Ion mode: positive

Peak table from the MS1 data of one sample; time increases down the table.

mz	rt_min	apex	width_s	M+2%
418.329	17.20	4.1e1	8	-
475.392	17.21	1.1e2	10	-
393.317	17.21	1.1e2	36	-
489.415	17.21	9.3e1	3	-
405.320	17.21	8.9e1	14	-
672.634	17.21	7.7e1	5	-
420.330	17.21	7.5e1	6	-
471.365	17.21	7.4e1	7	-
679.680	17.21	4.5e1	7	-
759.600	17.21	3.7e1	7	-
451.397	17.22	9.3e1	7	-
399.309	17.22	8.0e1	3	-
744.591	17.22	7.6e1	9	-
732.586	17.22	5.1e1	4	-
373.230	17.22	4.0e1	4	-
761.584	17.22	3.7e1	4	-
585.502	17.23	1.2e2	3	-
533.477	17.23	9.7e1	11	-
568.481	17.23	9.6e1	6	-
658.629	17.23	8.4e1	9	-
668.620	17.23	8.1e1	3	-
474.394	17.23	5.7e1	4	-
834.251	17.23	3.1e1	5	-
467.419	17.24	1.1e2	6	-
598.520	17.24	1.1e2	9	-
676.643	17.24	1.1e2	9	-
593.574	17.24	9.9e1	14	-
584.483	17.24	9.7e1	3	-
453.411	17.24	7.9e1	7	-
747.578	17.24	7.0e1	9	-
754.651	17.24	6.9e1	5	-
412.380	17.24	5.3e1	3	-
717.558	17.24	5.1e1	5	-
497.374	17.24	5.0e1	3	-
832.238	17.24	3.9e1	7	-
514.531	17.24	3.0e1	4	-
510.487	17.24	1.2e2	7	-
685.577	17.24	8.0e1	10	-
712.634	17.24	7.9e1	4	-
655.572	17.24	7.7e1	5	-
411.358	17.24	7.6e1	11	-
490.424	17.24	7.3e1	4	-
417.313	17.24	7.1e1	9	-
652.670	17.24	6.1e1	5	-
570.585	17.24	4.5e1	3	-
723.608	17.24	4.4e1	3	-
352.308	17.24	4.4e1	9	-
382.333	17.24	3.9e1	6	-
699.592	17.25	1.2e2	18	-
640.557	17.25	1.0e2	4	-
664.660	17.25	9.7e1	11	-
654.580	17.25	9.1e1	6	-
555.457	17.25	8.9e1	9	-
526.527	17.25	8.5e1	4	-
716.566	17.25	7.9e1	9	-
740.640	17.25	7.6e1	6	-
745.588	17.25	6.1e1	11	-
686.665	17.25	5.9e1	6	-
416.304	17.25	4.4e1	9	-
547.493	17.26	1.1e2	19	-
554.553	17.26	1.1e2	6	-
616.569	17.26	1.1e2	8	-
559.482	17.26	1.1e2	6	-
728.603	17.26	9.4e1	4	-
446.333	17.26	7.1e1	6	-
554.453	17.26	6.3e1	4	-
660.496	17.26	5.6e1	3	-
430.317	17.26	4.6e1	4	-
556.579	17.26	3.9e1	3	-
563.519	17.27	1.2e2	11	-
599.503	17.27	1.1e2	7	-
408.356	17.27	7.8e1	8	-
488.401	17.27	6.9e1	4	-
455.393	17.28	1.1e2	5	-
464.403	17.28	1.0e2	6	-
712.620	17.28	9.1e1	5	-
671.568	17.28	8.8e1	7	-
422.368	17.28	8.1e1	10	-
471.371	17.28	7.1e1	5	-
383.326	17.28	6.0e1	7	-
409.361	17.28	4.9e1	7	-
691.679	17.28	3.9e1	4	-
537.176	17.28	3.6e1	5	-
450.395	17.29	9.0e1	10	-
668.615	17.29	8.4e1	9	-
583.588	17.29	6.5e1	8	-
756.638	17.29	6.5e1	3	-
577.393	17.29	5.6e1	10	-
449.382	17.29	1.0e2	18	-
613.522	17.29	1.0e2	7	-
478.430	17.29	8.5e1	4	-
544.476	17.29	8.3e1	11	-
511.488	17.29	6.6e1	2	-
102.091	17.29	6.6e1	5	-
392.302	17.29	6.2e1	7	-
474.393	17.29	5.7e1	6	-
385.290	17.29	5.3e1	5	-
719.551	17.29	4.8e1	3	-
363.305	17.29	3.3e1	9	-
451.391	17.30	1.2e2	9	-
480.432	17.30	1.0e2	4	-
488.390	17.30	8.7e1	6	-
660.515	17.30	7.9e1	6	-
652.556	17.30	5.9e1	4	-
790.592	17.30	5.3e1	11	-
758.590	17.30	5.2e1	6	-
741.611	17.30	5.1e1	4	-
708.731	17.30	3.9e1	7	-
251.185	17.30	3.2e1	3	-
565.544	17.31	9.6e1	7	-
554.560	17.31	8.7e1	6	-
540.440	17.31	8.0e1	7	-
421.344	17.31	7.6e1	8	-
641.547	17.31	7.5e1	9	-
358.263	17.31	4.6e1	13	-
426.391	17.31	4.5e1	6	-
475.400	17.32	1.1e2	5	-
499.402	17.32	1.1e2	5	-
747.560	17.32	9.9e1	7	-
609.608	17.32	8.8e1	5	-
395.335	17.32	8.8e1	30	-
680.486	17.32	8.8e1	5	-
726.626	17.32	8.0e1	3	-
476.408	17.32	7.3e1	9	-
420.334	17.32	7.0e1	7	-
725.602	17.32	6.4e1	3	-
368.310	17.32	5.6e1	9	-
369.305	17.32	4.6e1	4	-
584.617	17.32	4.4e1	5	-
541.450	17.33	1.1e2	7	-
619.596	17.33	9.2e1	3	-
736.554	17.33	6.9e1	4	-
525.406	17.33	4.3e1	4	-
731.512	17.34	1.1e2	8	-
553.532	17.34	9.5e1	5	-
672.637	17.34	7.5e1	5	-
533.362	17.34	6.8e1	13	-
761.581	17.34	6.6e1	6	-
512.519	17.34	5.8e1	5	-
754.635	17.34	5.5e1	3	-
759.605	17.34	4.9e1	6	-
597.621	17.34	4.0e1	6	-
747.543	17.35	1.1e2	6	-
558.478	17.35	9.7e1	5	-
714.597	17.35	8.4e1	10	-
639.545	17.35	8.0e1	6	-
713.599	17.35	6.6e1	5	-
448.384	17.35	5.8e1	5	-
291.251	17.35	5.7e1	12	-
745.570	17.35	5.6e1	6	-
767.526	17.35	4.7e1	5	-
229.140	17.35	4.3e1	9	-
514.522	17.35	3.2e1	6	-
373.236	17.35	2.9e1	4	-
575.525	17.35	1.0e2	18	-
453.411	17.35	9.3e1	5	-
712.614	17.35	9.0e1	10	-
514.426	17.35	7.0e1	4	-
537.500	17.36	1.2e2	7	-
490.422	17.36	8.7e1	5	-
397.339	17.36	7.4e1	12	-
678.684	17.36	6.9e1	7	-
349.291	17.36	4.6e1	12	-
624.635	17.37	1.1e2	17	-
621.605	17.37	1.1e2	4	-
674.643	17.37	8.4e1	7	-
417.312	17.37	8.3e1	6	-
702.686	17.37	5.6e1	2	-
533.470	17.38	1.1e2	8	-
559.490	17.38	1.0e2	4	-
627.533	17.38	9.9e1	5	-
647.591	17.38	9.2e1	5	-
638.637	17.38	8.9e1	4	-
630.490	17.38	7.5e1	6	-
612.178	17.38	6.8e1	8	-
948.728	17.38	6.6e1	5	-
738.606	17.38	5.0e1	4	-
679.470	17.38	4.9e1	4	-
413.281	17.38	4.7e1	7	-
561.506	17.39	1.0e2	4	-
467.416	17.39	9.6e1	4	-
682.602	17.39	9.4e1	5	-
395.339	17.39	7.8e1	5	-
488.395	17.39	7.5e1	11	-
669.566	17.39	7.0e1	5	-
418.328	17.39	3.9e1	5	-
554.557	17.40	1.1e2	28	-
581.578	17.40	9.9e1	12	-
504.440	17.40	8.3e1	7	-
909.657	17.40	8.2e1	3	-
516.436	17.40	7.2e1	5	-
610.189	17.40	6.8e1	8	-
336.292	17.40	6.0e1	8	-
727.610	17.40	5.4e1	4	-
382.334	17.40	3.5e1	8	-
904.698	17.41	1.1e2	4	-
423.349	17.41	9.2e1	11	-
511.489	17.41	7.4e1	4	-
625.541	17.41	7.3e1	4	-
619.451	17.41	6.3e1	4	-
511.391	17.41	5.1e1	7	-
788.625	17.41	4.9e1	4	-
918.721	17.41	4.5e1	3	-
610.624	17.41	1.1e2	8	-
335.280	17.41	1.1e2	34	-
612.528	17.41	1.1e2	4	-
613.519	17.41	9.4e1	2	-
659.517	17.41	8.9e1	4	-
655.557	17.41	8.3e1	4	-
716.551	17.41	7.7e1	6	-
471.363	17.41	7.0e1	3	-
436.379	17.41	6.6e1	8	-
322.295	17.41	4.9e1	21	-
355.286	17.41	4.7e1	4	-
472.382	17.41	4.4e1	4	-
688.555	17.42	1.1e2	11	-
703.554	17.42	1.1e2	9	-
690.674	17.42	8.6e1	3	-
526.534	17.42	8.0e1	13	-
631.590	17.42	8.0e1	5	-
704.703	17.42	7.3e1	6	-
547.393	17.42	5.3e1	4	-
251.186	17.42	3.0e1	4	-
631.549	17.43	1.1e2	6	-
491.424	17.43	1.1e2	10	-
865.634	17.43	1.0e2	5	-
530.452	17.43	9.7e1	5	-
447.363	17.43	8.9e1	10	-
437.382	17.43	8.7e1	11	-
544.467	17.43	8.6e1	6	-
745.596	17.43	7.0e1	14	-
693.501	17.43	6.9e1	4	-
474.386	17.43	6.6e1	5	-
874.668	17.43	5.8e1	4	-
336.299	17.43	5.6e1	10	-
541.553	17.43	4.5e1	4	-
630.586	17.44	1.2e2	12	-
521.467	17.44	1.2e2	5	-
452.401	17.44	1.2e2	9	-
821.602	17.44	1.1e2	5	-
701.604	17.44	1.0e2	3	-
506.459	17.44	1.0e2	4	-
489.416	17.44	9.9e1	7	-
568.470	17.44	8.0e1	4	-
408.358	17.44	8.0e1	11	-
502.415	17.44	7.7e1	13	-
431.330	17.44	6.0e1	5	-
354.283	17.44	5.4e1	18	-
229.145	17.44	3.3e1	4	-
603.551	17.45	1.1e2	6	-
616.477	17.45	1.1e2	19	-
817.641	17.45	1.1e2	7	-
659.529	17.45	1.0e2	4	-
676.656	17.45	1.0e2	5	-
673.580	17.45	9.9e1	6	-
421.351	17.45	8.1e1	9	-
667.569	17.45	7.6e1	4	-
830.661	17.45	7.5e1	5	-
409.353	17.45	6.6e1	22	-
567.471	17.45	6.5e1	9	-
446.335	17.45	6.4e1	3	-
760.585	17.45	5.1e1	8	-
795.560	17.45	3.4e1	4	-
703.564	17.46	1.1e2	6	-
561.494	17.46	1.1e2	4	-
494.461	17.46	1.1e2	11	-
589.533	17.46	1.1e2	8	-
464.412	17.46	9.5e1	11	-
391.290	17.46	8.4e1	3	-
652.565	17.46	7.1e1	6	-
692.694	17.46	6.7e1	5	-
338.345	17.46	5.8e1	6	-
597.610	17.46	5.6e1	5	-
787.626	17.46	5.1e1	8	-
426.392	17.46	4.7e1	7	-
718.552	17.46	4.2e1	3	-
593.570	17.47	1.1e2	4	-
568.576	17.47	1.1e2	6	-
466.413	17.47	9.0e1	6	-
721.590	17.47	7.7e1	7	-
460.368	17.47	5.1e1	6	-
791.607	17.47	4.1e1	5	-
777.577	17.47	1.1e2	5	-
619.568	17.47	1.1e2	12	-
518.453	17.47	9.7e1	11	-
747.578	17.47	6.5e1	3	-
399.318	17.47	6.2e1	3	-
660.491	17.47	5.1e1	5	-
659.631	17.47	4.1e1	4	-
532.473	17.48	1.1e2	9	-
627.535	17.48	1.1e2	8	-
558.487	17.48	9.4e1	4	-
688.205	17.48	9.0e1	7	-
501.413	17.48	8.9e1	3	-
772.246	17.48	8.0e1	10	-
639.538	17.48	7.9e1	7	-
530.441	17.48	7.8e1	3	-
471.366	17.48	6.4e1	7	-
716.685	17.48	5.6e1	4	-
702.223	17.48	4.9e1	6	-
459.354	17.49	9.9e1	5	-
525.508	17.49	8.6e1	4	-
490.427	17.49	8.1e1	6	-
397.343	17.49	7.6e1	4	-
716.564	17.49	6.6e1	5	-
512.519	17.49	6.5e1	9	-
457.352	17.49	5.5e1	8	-
355.290	17.49	3.0e1	3	-
596.610	17.50	1.1e2	6	-
712.626	17.50	1.0e2	10	-
705.527	17.50	7.7e1	9	-
761.220	17.50	7.6e1	8	-
672.638	17.50	7.3e1	3	-
371.281	17.50	7.1e1	9	-
368.311	17.50	4.7e1	3	-
369.307	17.50	3.3e1	5	-
549.508	17.51	1.1e2	4	-
429.321	17.51	8.9e1	6	-
655.574	17.51	8.1e1	4	-
666.676	17.51	7.5e1	6	-
744.601	17.51	6.5e1	4	-
690.683	17.51	6.2e1	3	-
680.598	17.51	6.0e1	3	-
774.238	17.51	6.0e1	11	-
338.340	17.51	5.7e1	6	-
611.632	17.51	5.1e1	17	-
752.644	17.51	4.6e1	9	-
352.302	17.51	4.3e1	6	-
434.373	17.51	4.2e1	6	-
574.524	17.52	1.2e2	8	-
662.651	17.52	1.1e2	9	-
505.444	17.52	1.1e2	4	-
544.475	17.52	9.2e1	6	-
726.631	17.52	8.9e1	12	-
754.643	17.52	6.7e1	8	-
738.603	17.52	6.0e1	4	-
743.621	17.52	5.4e1	3	-
545.475	17.53	1.1e2	6	-
475.396	17.53	1.0e2	9	-
437.375	17.53	7.5e1	4	-
652.672	17.53	7.1e1	5	-
637.645	17.53	6.0e1	4	-
660.503	17.53	5.3e1	10	-
402.297	17.53	4.7e1	7	-
689.207	17.53	4.6e1	6	-
432.344	17.53	3.5e1	9	-
679.457	17.53	3.5e1	11	-
503.421	17.53	1.2e2	15	-
714.632	17.53	1.1e2	3	-
607.590	17.53	9.3e1	4	-
476.412	17.53	7.4e1	27	-
448.385	17.53	5.0e1	8	-
694.707	17.53	4.7e1	3	-
639.659	17.53	3.9e1	3	-
546.488	17.54	1.2e2	16	-
611.512	17.54	1.1e2	7	-
626.554	17.54	9.0e1	3	-
379.305	17.54	8.7e1	16	-
703.548	17.54	8.6e1	5	-
417.310	17.54	7.0e1	5	-
394.343	17.54	6.7e1	11	-
623.628	17.54	6.3e1	10	-
704.695	17.54	6.1e1	4	-
577.413	17.54	6.0e1	4	-
782.664	17.54	4.6e1	5	-
427.389	17.54	4.2e1	7	-
519.447	17.55	1.2e2	6	-
527.433	17.55	1.1e2	12	-
419.330	17.55	1.1e2	6	-
655.556	17.55	1.1e2	8	-
582.593	17.55	1.0e2	5	-
526.525	17.55	9.2e1	5	-
661.513	17.55	9.1e1	5	-
291.252	17.55	5.3e1	10	-
646.619	17.56	1.2e2	8	-
610.535	17.56	1.2e2	8	-
662.647	17.56	1.1e2	16	-
670.584	17.56	1.0e2	10	-
729.609	17.56	8.9e1	5	-
481.443	17.56	8.8e1	7	-
583.480	17.56	8.5e1	12	-
690.675	17.56	8.5e1	8	-
609.611	17.56	7.3e1	15	-
697.589	17.56	7.3e1	7	-
397.336	17.56	7.3e1	4	-
763.541	17.56	6.9e1	4	-
740.638	17.56	6.8e1	5	-
533.373	17.56	6.5e1	6	-
695.577	17.56	6.0e1	4	-
664.472	17.56	4.1e1	5	-
461.286	17.56	3.0e1	3	-
520.466	17.57	1.1e2	5	-
654.567	17.57	1.1e2	8	-
621.600	17.57	1.0e2	4	-
746.578	17.57	8.8e1	9	-
688.197	17.57	5.9e1	3	-
702.699	17.57	4.6e1	5	-
660.638	17.58	1.2e2	6	-
510.488	17.58	1.2e2	5	-
616.577	17.58	1.1e2	8	-
